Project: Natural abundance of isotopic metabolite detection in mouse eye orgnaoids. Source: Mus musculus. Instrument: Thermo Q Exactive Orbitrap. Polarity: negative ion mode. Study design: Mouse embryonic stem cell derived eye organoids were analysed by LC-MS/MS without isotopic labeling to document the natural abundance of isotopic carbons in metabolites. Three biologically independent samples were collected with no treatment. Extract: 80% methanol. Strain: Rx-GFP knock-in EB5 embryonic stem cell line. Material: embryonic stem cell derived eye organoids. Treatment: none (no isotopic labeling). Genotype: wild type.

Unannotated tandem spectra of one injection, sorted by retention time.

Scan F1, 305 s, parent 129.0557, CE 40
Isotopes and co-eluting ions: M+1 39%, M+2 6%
strong (>30%): 129.056
medium (5-30%): 73.044 84.944 85.030 90.953 99.048 111.046

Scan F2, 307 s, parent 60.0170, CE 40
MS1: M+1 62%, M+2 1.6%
strong (>30%): 60.017

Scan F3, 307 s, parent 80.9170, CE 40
strong (>30%): 80.917
weak (<5%): 74.087

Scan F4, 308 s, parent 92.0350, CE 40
strong (>30%): 92.035
weak (<5%): 50.238 57.262 59.591 64.206 65.684 67.434 74.024

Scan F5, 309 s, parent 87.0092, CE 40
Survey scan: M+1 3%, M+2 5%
strong (>30%): 87.009
medium (5-30%): 68.998 82.029

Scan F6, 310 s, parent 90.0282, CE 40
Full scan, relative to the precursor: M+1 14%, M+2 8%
strong (>30%): 90.028
weak (<5%): 54.249 57.333 57.732 72.017 80.042

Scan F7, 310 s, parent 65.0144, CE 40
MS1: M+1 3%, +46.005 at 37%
strong (>30%): 65.014
weak (<5%): 64.007

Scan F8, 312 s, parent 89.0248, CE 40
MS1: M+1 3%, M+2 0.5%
strong (>30%): 89.025
weak (<5%): 51.017 70.012 87.009

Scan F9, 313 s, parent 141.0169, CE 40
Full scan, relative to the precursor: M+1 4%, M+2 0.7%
strong (>30%): 59.014

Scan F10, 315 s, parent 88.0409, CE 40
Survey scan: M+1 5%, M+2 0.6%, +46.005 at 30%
strong (>30%): 88.041
weak (<5%): 57.292 69.009

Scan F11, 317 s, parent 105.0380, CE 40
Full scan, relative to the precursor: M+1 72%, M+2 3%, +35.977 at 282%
strong (>30%): 61.020 76.040 105.038
medium (5-30%): 58.029
weak (<5%): 60.012

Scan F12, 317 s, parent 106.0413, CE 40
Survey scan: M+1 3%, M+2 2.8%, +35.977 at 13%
strong (>30%): 106.041
medium (5-30%): 64.019 65.014
weak (<5%): 51.055

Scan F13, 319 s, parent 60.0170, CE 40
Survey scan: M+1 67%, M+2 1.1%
strong (>30%): 60.017

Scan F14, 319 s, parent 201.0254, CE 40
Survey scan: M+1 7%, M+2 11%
strong (>30%): 59.014
medium (5-30%): 157.036
weak (<5%): 201.025

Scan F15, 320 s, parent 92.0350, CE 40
strong (>30%): 92.035
weak (<5%): 65.015 71.012 74.024 77.065

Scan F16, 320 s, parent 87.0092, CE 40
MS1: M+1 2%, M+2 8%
strong (>30%): 87.009
medium (5-30%): 55.971 62.071

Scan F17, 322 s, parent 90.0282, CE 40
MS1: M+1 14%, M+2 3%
strong (>30%): 90.028
weak (<5%): 56.991 62.923 72.017 88.012

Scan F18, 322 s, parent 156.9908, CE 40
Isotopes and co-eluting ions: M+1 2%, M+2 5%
strong (>30%): 59.014

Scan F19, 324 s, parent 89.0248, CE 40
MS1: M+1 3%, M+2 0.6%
strong (>30%): 89.025
weak (<5%): 56.891 71.014 79.660

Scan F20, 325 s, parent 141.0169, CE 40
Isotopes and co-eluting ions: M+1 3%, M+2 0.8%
strong (>30%): 59.014
weak (<5%): 90.530

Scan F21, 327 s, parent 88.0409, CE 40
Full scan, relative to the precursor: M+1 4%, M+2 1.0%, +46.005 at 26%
strong (>30%): 88.041
weak (<5%): 67.098 71.014 82.943

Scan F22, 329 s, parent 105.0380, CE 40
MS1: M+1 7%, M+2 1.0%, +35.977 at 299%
strong (>30%): 61.020 76.040 105.038
medium (5-30%): 58.029
weak (<5%): 60.013 82.866 86.035

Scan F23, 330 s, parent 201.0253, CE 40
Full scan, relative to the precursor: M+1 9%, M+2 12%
strong (>30%): 59.014
medium (5-30%): 157.036
weak (<5%): 201.025

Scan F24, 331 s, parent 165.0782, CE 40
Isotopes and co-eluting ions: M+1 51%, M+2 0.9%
strong (>30%): 137.083
medium (5-30%): 108.057 149.010 165.078
weak (<5%): 90.002 107.036 123.057 134.064 138.057 138.067

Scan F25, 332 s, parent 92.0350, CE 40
strong (>30%): 92.035
weak (<5%): 61.021 64.799 65.714 67.472 81.160 86.774

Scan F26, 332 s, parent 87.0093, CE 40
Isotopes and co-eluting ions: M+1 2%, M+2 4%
strong (>30%): 87.009
medium (5-30%): 52.972 80.081

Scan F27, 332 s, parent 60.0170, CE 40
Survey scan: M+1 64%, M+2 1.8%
strong (>30%): 60.017

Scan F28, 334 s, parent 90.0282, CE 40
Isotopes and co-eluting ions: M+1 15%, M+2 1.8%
strong (>30%): 90.028
weak (<5%): 57.371 57.382 69.288 82.713

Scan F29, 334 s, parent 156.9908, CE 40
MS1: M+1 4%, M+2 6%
strong (>30%): 59.014
weak (<5%): 83.911 123.066 139.168

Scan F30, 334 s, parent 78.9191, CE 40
strong (>30%): 78.919
weak (<5%): 78.959
